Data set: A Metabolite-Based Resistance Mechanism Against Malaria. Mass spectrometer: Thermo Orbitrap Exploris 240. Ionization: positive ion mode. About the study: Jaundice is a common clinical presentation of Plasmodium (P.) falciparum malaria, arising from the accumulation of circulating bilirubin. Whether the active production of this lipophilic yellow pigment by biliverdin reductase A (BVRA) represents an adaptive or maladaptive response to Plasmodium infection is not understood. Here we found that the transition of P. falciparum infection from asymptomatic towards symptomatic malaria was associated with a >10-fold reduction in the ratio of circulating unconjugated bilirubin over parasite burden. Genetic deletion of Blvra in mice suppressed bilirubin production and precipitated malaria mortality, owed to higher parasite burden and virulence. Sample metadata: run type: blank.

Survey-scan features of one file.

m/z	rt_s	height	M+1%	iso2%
181.1696	694	1.0e4	-	-
178.0352	694	1.0e4	-	-
502.3472	695	1.2e4	-	-
101.1152	695	1.2e4	-	-
172.1152	695	1.1e4	-	-
198.1485	696	1.3e4	-	-
163.1227	696	1.2e4	-	-
354.2844	696	9.6e3	-	-
183.0778	696	1.3e4	-	-
513.4180	696	1.2e4	-	-
433.2828	696	1.1e4	-	-
252.1437	696	1.1e4	-	-
280.0962	696	9.4e3	-	-
227.1274	697	1.1e4	-	-
330.2270	697	1.0e4	-	-
267.1797	697	9.5e3	-	-
323.8847	697	9.3e3	-	-
185.9885	698	3.8e4	-	-
202.2275	698	3.0e4	-	-
144.1017	698	1.2e4	-	-
330.2634	698	1.0e4	-	-
215.1573	698	1.0e4	-	-
200.1641	698	9.5e3	-	-
254.8809	699	1.1e4	-	-
296.8651	700	9.8e3	-	-
337.3137	700	9.6e3	-	-
173.1645	701	1.1e4	-	-
172.1061	701	1.0e4	-	-
184.0277	702	9.4e3	-	-
221.1137	704	1.0e4	-	-
139.0495	705	1.6e4	-	-
177.9513	705	1.1e4	-	-
180.8941	705	1.0e4	-	-
146.1649	705	1.0e4	-	-
268.1037	706	2.0e4	-	-
352.2453	706	1.1e4	-	-
96.0806	706	1.0e4	-	-
354.2481	706	9.7e3	-	-
369.8624	707	1.7e4	-	-
223.1537	707	1.3e4	-	-
395.3556	707	1.1e4	-	-
332.3435	707	1.0e4	-	-
127.1228	707	9.7e3	-	-
87.0914	707	5.7e4	-	-
124.0867	707	4.3e4	-	-
346.2219	707	1.4e4	-	-
342.2117	707	1.1e4	-	-
292.8870	707	1.1e4	-	-
267.1799	707	9.6e3	-	-
307.8920	708	2.0e4	-	-
341.9038	708	1.2e4	-	-
278.8927	708	1.0e4	-	-
73.0840	708	9.4e3	-	-
146.1537	709	1.4e4	-	-
146.1174	709	1.2e4	-	-
144.0653	709	1.1e4	-	-
120.1017	709	1.1e4	-	-
285.2097	710	1.3e4	-	-
513.4183	710	1.1e4	-	-
182.0219	711	3.4e4	-	-
370.2793	711	1.2e4	-	-
72.0443	711	1.1e4	-	-
187.1074	711	9.3e3	-	-
367.2683	711	9.3e3	-	-
138.0580	712	9.9e4	-	-
224.1278	712	1.8e4	-	-
243.9922	712	1.4e4	-	-
217.0314	712	1.2e4	-	-
74.1050	712	1.0e4	-	-
284.9447	712	9.7e3	-	-
197.9957	713	1.3e4	-	-
236.0020	714	1.3e4	-	-
278.0012	714	1.0e4	-	-
628.4981	715	1.0e4	-	-
296.2579	716	1.1e4	-	-
358.2066	717	1.1e4	-	-
84.0635	717	1.1e4	-	-
360.2375	718	9.8e3	-	-
571.4599	718	9.3e3	-	-
448.3625	719	1.4e4	-	-
322.8682	719	1.1e4	-	-
313.8372	719	1.0e4	-	-
276.1953	719	1.0e4	-	-
294.1906	719	1.1e4	-	-
242.9250	719	1.0e4	-	-
502.3471	720	1.0e4	-	-
343.3313	721	1.7e4	-	-
62.0599	721	1.3e4	-	-
345.2308	721	1.2e4	-	-
76.0940	721	1.1e4	-	-
167.0812	722	1.0e4	-	-
332.3436	722	9.3e3	-	-
314.2685	723	1.0e4	-	-
177.1132	724	9.8e3	-	-
265.0195	726	5.4e4	-	-
184.0785	726	4.2e4	-	-
161.0933	726	3.6e4	-	-
266.0171	726	2.8e4	-	-
286.0036	726	1.5e4	-	-
276.9726	726	9.8e3	-	-
115.0878	727	8.0e4	-	-
206.0604	727	4.5e4	-	-
246.0489	727	3.7e4	-	-
268.0309	727	2.0e4	-	-
287.0014	727	2.0e4	-	-
222.0344	727	1.9e4	-	-
307.8914	727	1.5e4	-	-
163.0936	727	1.4e4	-	-
254.9908	727	1.3e4	-	-
304.1750	727	1.0e4	-	-
264.0217	728	5.8e4	-	-
146.1649	728	1.9e4	-	-
72.0443	728	1.2e4	-	-
284.1700	728	1.1e4	-	-
103.1309	728	1.0e4	-	-
340.2325	728	9.3e3	-	-
261.0135	729	3.6e4	-	-
142.1224	729	9.6e3	-	-
280.2631	729	9.4e3	-	-
112.0503	730	9.4e3	-	-
200.1641	731	1.1e4	-	-
285.9082	731	1.1e4	-	-
198.1485	731	1.2e4	-	-
354.9315	731	1.1e4	-	-
387.8352	731	9.4e3	-	-
120.0805	732	1.0e4	-	-
172.1061	733	9.6e3	-	-
332.3433	733	9.3e3	-	-
185.9884	734	3.3e4	-	-
106.0860	734	1.1e4	-	-
119.1177	734	1.1e4	-	-
297.8633	735	1.1e4	-	-
288.1801	735	1.1e4	-	-
187.1074	735	1.1e4	-	-
173.1070	737	1.4e4	-	-
306.8938	737	1.1e4	-	-
270.1907	737	9.8e3	-	-
359.8337	737	9.7e3	-	-
357.2823	737	9.5e3	-	-
139.0494	738	1.8e4	-	-
352.3052	738	1.1e4	-	-
337.3137	738	9.9e3	-	-
330.2270	739	1.0e4	-	-
152.9469	740	3.2e4	-	-
307.8917	741	1.8e4	-	-
237.1693	741	1.4e4	-	-
453.3973	741	1.1e4	-	-
284.1700	741	1.1e4	-	-
368.8646	741	1.1e4	-	-
363.3099	741	9.9e3	-	-
185.9885	742	4.0e4	-	-
282.1907	742	1.0e4	-	-
173.1646	742	9.5e3	-	-
72.0443	743	1.2e4	-	-
253.1642	743	9.3e3	-	-
352.2454	743	1.2e4	-	-
96.0806	743	1.1e4	-	-
354.9315	743	1.0e4	-	-
367.2684	743	9.6e3	-	-
278.8927	744	1.1e4	-	-
186.1961	744	1.1e4	-	-
186.1121	744	1.1e4	-	-
274.1416	744	1.0e4	-	-
296.2579	744	9.5e3	-	-
256.2632	744	9.4e3	-	-
305.9120	745	1.3e4	-	-
97.0394	745	1.2e4	-	-
177.9513	745	1.1e4	-	-
332.3181	745	9.9e3	-	-
101.0595	745	9.7e3	-	-
387.8353	745	9.6e3	-	-
280.0963	745	9.5e3	-	-
310.2300	746	1.0e4	-	-
513.4182	746	1.0e4	-	-
314.2685	746	9.7e3	-	-
307.8917	747	1.4e4	-	-
308.2791	747	9.7e3	-	-
236.9081	747	9.6e3	-	-
332.3435	748	1.0e4	-	-
352.3052	748	9.3e3	-	-
183.1125	750	1.1e4	-	-
210.9054	750	1.1e4	-	-
304.1750	750	1.0e4	-	-
322.8682	750	9.9e3	-	-
358.2067	751	1.4e4	-	-
245.1137	751	1.0e4	-	-
178.0352	751	1.0e4	-	-
464.3574	751	1.0e4	-	-
177.1132	752	1.4e4	-	-
230.1748	752	1.1e4	-	-
324.8826	752	1.1e4	-	-
345.2308	753	1.3e4	-	-
127.1228	753	9.5e3	-	-
354.2481	753	9.5e3	-	-
608.3844	754	1.5e4	-	-
183.9446	754	1.3e4	-	-
227.1222	754	1.1e4	-	-
207.1587	754	9.5e3	-	-
307.8899	755	1.1e4	-	-
172.1061	755	1.1e4	-	-
